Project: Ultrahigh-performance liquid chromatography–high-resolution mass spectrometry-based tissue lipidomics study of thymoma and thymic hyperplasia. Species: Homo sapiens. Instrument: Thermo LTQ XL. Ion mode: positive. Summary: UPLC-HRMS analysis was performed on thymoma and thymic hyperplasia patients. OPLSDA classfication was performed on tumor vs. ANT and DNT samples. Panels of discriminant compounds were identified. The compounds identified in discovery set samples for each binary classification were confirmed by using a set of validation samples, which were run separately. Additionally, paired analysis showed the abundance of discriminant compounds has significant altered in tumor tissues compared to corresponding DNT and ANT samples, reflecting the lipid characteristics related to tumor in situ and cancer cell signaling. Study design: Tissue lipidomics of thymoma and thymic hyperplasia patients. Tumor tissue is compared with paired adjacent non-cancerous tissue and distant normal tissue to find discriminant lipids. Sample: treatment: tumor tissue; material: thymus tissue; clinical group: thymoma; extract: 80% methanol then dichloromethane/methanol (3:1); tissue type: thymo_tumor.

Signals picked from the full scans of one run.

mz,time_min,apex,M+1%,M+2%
429.231,11.87,1.3e4,-,-
788.340,11.87,1.2e4,-,-
789.009,11.87,1.2e4,52,-
789.519,11.89,1.9e4,-,-
197.407,11.89,1.8e4,-,-
789.775,11.89,1.6e4,-,-
812.703,11.89,1.5e4,-,-
823.635,11.89,1.4e4,-,-
796.547,11.89,1.3e4,-,-
788.312,11.89,1.3e4,-,-
788.856,11.89,1.2e4,-,-
788.551,11.90,5.0e4,-,-
788.717,11.90,3.7e4,-,-
788.468,11.90,3.1e4,42,-
789.694,11.90,2.9e4,27,20
655.532,11.90,2.1e4,-,-
812.644,11.90,1.8e4,-,-
789.470,11.90,1.6e4,-,-
788.915,11.90,1.5e4,67,-
788.985,11.90,1.4e4,96,-
789.454,11.90,1.2e4,135,-
811.614,11.92,2.1e4,53,-
198.680,11.92,1.6e4,-,-
787.616,11.92,1.2e4,68,-
788.545,11.93,5.5e4,-,-
196.791,11.93,2.8e4,-,-
881.629,11.93,1.3e4,62,-
790.687,11.93,1.2e4,-,-
788.477,11.95,2.5e4,-,-
810.595,11.96,7.8e4,36,-
826.568,11.96,1.3e4,-,-
788.932,11.96,1.3e4,73,-
798.632,11.98,5.3e4,55,-
592.564,11.98,2.6e4,-,-
196.793,11.98,2.3e4,-,-
198.683,11.98,1.3e4,-,-
734.604,11.99,5.7e4,33,11
789.750,11.99,1.5e4,-,-
789.784,11.99,1.2e4,-,-
788.588,12.01,9.0e4,-,-
619.583,12.01,1.8e4,-,-
789.527,12.01,1.4e4,-,-
636.554,12.02,9.7e4,32,7
970.714,12.04,3.0e4,-,-
786.600,12.04,2.1e4,-,-
196.790,12.04,2.0e4,-,-
593.566,12.04,1.3e4,-,-
618.580,12.05,4.8e4,-,-
198.676,12.05,1.2e4,-,-
891.662,12.07,2.5e4,-,-
787.659,12.07,1.8e4,-,-
971.718,12.09,1.7e4,42,-
811.597,12.10,1.6e4,-,-
662.570,12.12,4.7e4,38,-
890.659,12.12,4.4e4,-,-
788.569,12.12,3.4e4,44,-
760.620,12.13,2.3e4,-,-
825.661,12.13,1.5e4,-,-
664.585,12.15,2.7e4,48,12
815.667,12.15,1.6e4,-,-
780.579,12.17,1.8e4,-,-
663.637,12.18,1.8e4,-,-
814.573,12.18,1.2e4,-,-
836.609,12.20,1.5e4,38,-
689.654,12.21,6.7e4,37,11
790.557,12.21,3.8e4,-,-
788.642,12.21,3.4e4,-,-
690.601,12.21,3.3e4,38,-
824.653,12.23,3.4e4,-,-
118.086,12.25,9.2e4,-,-
842.650,12.25,1.7e4,-,-
850.664,12.25,1.5e4,63,16
814.603,12.28,2.4e4,-,-
841.647,12.30,7.3e4,-,-
132.101,12.31,9.7e4,-,-
791.560,12.31,1.7e4,24,-
837.680,12.33,1.5e4,51,19
177.033,12.35,9.3e4,-,-
121.122,12.42,1.1e5,-,-
113.107,12.43,6.2e4,-,-
132.101,12.45,9.2e4,5,-
177.033,12.47,9.5e4,-,-
121.122,12.49,1.2e5,-,-
822.599,12.59,1.2e5,38,-
118.086,12.59,1.0e5,-,-
720.551,12.61,1.3e4,43,-
716.557,12.66,3.6e4,40,10
746.631,12.66,1.6e4,46,-
121.122,12.68,1.2e5,-,-
874.664,12.68,2.0e4,47,-
746.506,12.68,1.6e4,47,-
769.551,12.68,1.6e4,-,-
852.643,12.68,1.4e4,60,-
824.604,12.68,1.3e4,-,-
747.597,12.69,1.5e4,-,-
862.534,12.73,1.4e4,-,-
146.165,12.73,1.2e4,-,-
950.508,12.73,1.2e4,49,-
598.574,12.74,1.2e4,46,-
592.576,12.76,7.7e4,26,7
746.602,12.76,4.9e4,46,13
746.592,12.76,4.1e4,-,-
747.546,12.76,2.4e4,-,-
747.539,12.76,1.5e4,-,-
792.627,12.76,1.5e4,27,-
637.634,12.78,8.4e4,38,6
746.614,12.78,1.6e4,48,32
746.517,12.78,1.2e4,53,-
768.548,12.79,3.5e4,-,-
756.631,12.81,3.9e4,43,9
746.637,12.83,1.3e4,44,-
528.511,12.84,1.2e4,-,-
691.604,12.86,5.4e4,21,-
605.513,12.86,1.6e4,-,-
240.268,12.88,4.6e4,-,-
605.522,12.88,1.4e4,-,-
521.538,12.89,2.3e4,-,-
118.086,12.91,9.5e4,-,-
848.612,12.91,2.1e4,55,16
504.512,12.93,1.2e5,22,-
808.663,12.93,5.4e4,40,-
581.596,12.94,7.5e4,27,-
812.614,12.94,6.3e4,40,-
853.720,12.94,1.3e4,49,13
652.585,12.96,1.3e4,-,-
177.033,13.00,9.6e4,-,-
118.086,13.01,9.7e4,-,-
900.681,13.01,3.6e4,56,-
716.617,13.05,5.6e4,41,8
688.585,13.05,3.4e4,42,-
100.111,13.07,1.8e4,-,-
530.527,13.08,2.4e4,-,-
607.612,13.10,5.8e4,-,-
184.073,13.10,1.6e4,-,-
848.649,13.12,1.7e4,49,-
866.661,13.14,5.7e4,-,-
266.284,13.14,1.2e4,-,-
608.614,13.19,1.8e4,-,-
798.599,13.21,5.8e4,-,-
116.106,13.23,1.3e4,-,-
118.086,13.24,9.3e4,-,-
174.160,13.24,8.6e4,-,-
113.107,13.24,6.0e4,-,-
104.106,13.24,2.0e4,-,-
813.682,13.26,8.3e4,42,12
799.602,13.26,2.5e4,22,-
121.122,13.30,1.1e5,-,-
502.496,13.30,3.5e4,24,-
831.692,13.32,5.9e4,43,-
772.618,13.32,2.0e4,45,-
646.574,13.32,1.4e4,43,-
195.122,13.32,1.2e4,-,-
819.590,13.37,1.7e4,27,-
118.086,13.39,9.5e4,4,-
786.250,13.39,4.2e4,58,42
674.605,13.39,1.7e4,-,-
177.033,13.40,1.0e5,-,-
773.651,13.44,8.4e4,38,-
818.588,13.46,4.1e4,-,-
633.626,13.46,1.5e4,-,-
130.158,13.48,1.8e4,-,-
117.138,13.51,2.8e4,-,-
118.085,13.53,1.0e5,-,-
145.169,13.53,7.4e4,4,-
111.091,13.53,4.3e4,-,-
121.122,13.55,1.1e5,-,-
250.955,13.55,3.9e4,-,-
115.122,13.57,4.6e4,-,-
874.664,13.57,1.6e4,-,-
677.652,13.57,1.4e4,43,-
110.059,13.57,1.2e4,-,-
139.122,13.60,1.8e4,-,-
867.663,13.62,2.8e4,-,-
632.595,13.62,2.7e4,41,11
125.107,13.64,2.0e4,-,-
177.033,13.65,9.7e4,-,-
174.160,13.65,8.0e4,-,-
825.681,13.65,5.1e4,42,-
103.122,13.65,1.3e4,-,-
324.216,13.67,2.4e4,16,-
302.305,13.67,1.3e4,-,-
103.130,13.73,2.0e4,-,-
598.574,13.73,1.2e4,-,-
530.345,13.76,1.7e4,-,-
614.570,13.78,4.7e4,32,6
829.677,13.80,7.2e4,42,-
274.274,13.80,3.4e4,16,-
586.539,13.82,3.7e4,33,7
667.524,13.89,2.5e4,39,-
688.586,13.90,7.5e4,36,8
358.367,13.90,3.6e4,-,-
716.616,13.90,3.1e4,43,10
662.598,13.90,1.8e4,38,19
762.599,13.92,5.6e4,38,8
844.602,13.92,2.1e4,-,-
800.652,13.94,1.2e5,44,-
480.306,13.94,1.6e4,20,-
824.614,13.95,4.3e4,41,11
803.660,13.95,2.6e4,37,-
617.509,13.95,2.4e4,33,-
